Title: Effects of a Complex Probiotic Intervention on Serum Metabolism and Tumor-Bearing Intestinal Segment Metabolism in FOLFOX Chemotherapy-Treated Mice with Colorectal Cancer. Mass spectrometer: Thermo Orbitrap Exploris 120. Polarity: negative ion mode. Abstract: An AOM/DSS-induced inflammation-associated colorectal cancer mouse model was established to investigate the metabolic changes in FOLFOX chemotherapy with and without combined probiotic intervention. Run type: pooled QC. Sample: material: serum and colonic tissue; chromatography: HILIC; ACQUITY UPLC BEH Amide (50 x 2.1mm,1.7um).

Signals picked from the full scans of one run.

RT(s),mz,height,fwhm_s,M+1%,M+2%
21,333.205,1.8e6,4,-,-
21,388.209,1.3e6,4,-,-
21,349.203,1.0e6,5,-,-
21,1034.775,9.1e5,3,-,-
21,714.506,8.9e5,5,-,-
21,100.933,6.9e5,3,-,-
21,283.056,6.7e5,3,-,-
21,156.005,6.3e5,9,-,-
21,142.025,5.8e5,8,-,-
22,241.020,2.0e6,3,-,-
22,669.425,1.6e6,3,-,-
22,154.036,1.4e6,4,-,-
22,645.426,1.3e6,3,-,-
22,189.066,1.2e6,5,-,-
22,263.022,9.2e5,3,-,-
22,341.205,8.7e5,3,-,-
22,822.533,8.5e5,3,-,-
22,253.233,8.3e5,3,-,-
22,623.440,8.2e5,3,-,-
22,267.113,8.2e5,3,-,-
22,82.954,7.5e5,3,-,-
22,404.182,7.3e5,3,-,-
22,169.040,6.5e5,3,-,-
22,786.506,6.4e5,6,-,-
22,95.952,1.5e6,3,-,-
22,464.278,1.4e6,2,-,-
22,474.260,1.2e6,4,-,-
22,171.056,1.2e6,6,-,-
22,206.045,1.1e6,3,-,-
22,520.245,9.6e5,4,-,-
22,239.200,8.0e5,6,-,-
22,100.004,7.6e5,13,-,-
22,164.986,7.6e5,4,-,-
22,121.971,7.0e5,4,-,-
22,428.183,6.7e5,3,-,-
23,399.273,2.0e6,3,-,-
23,116.035,1.9e6,4,-,-
23,442.243,1.5e6,4,-,-
23,312.002,1.4e6,3,-,-
23,397.258,1.4e6,6,-,-
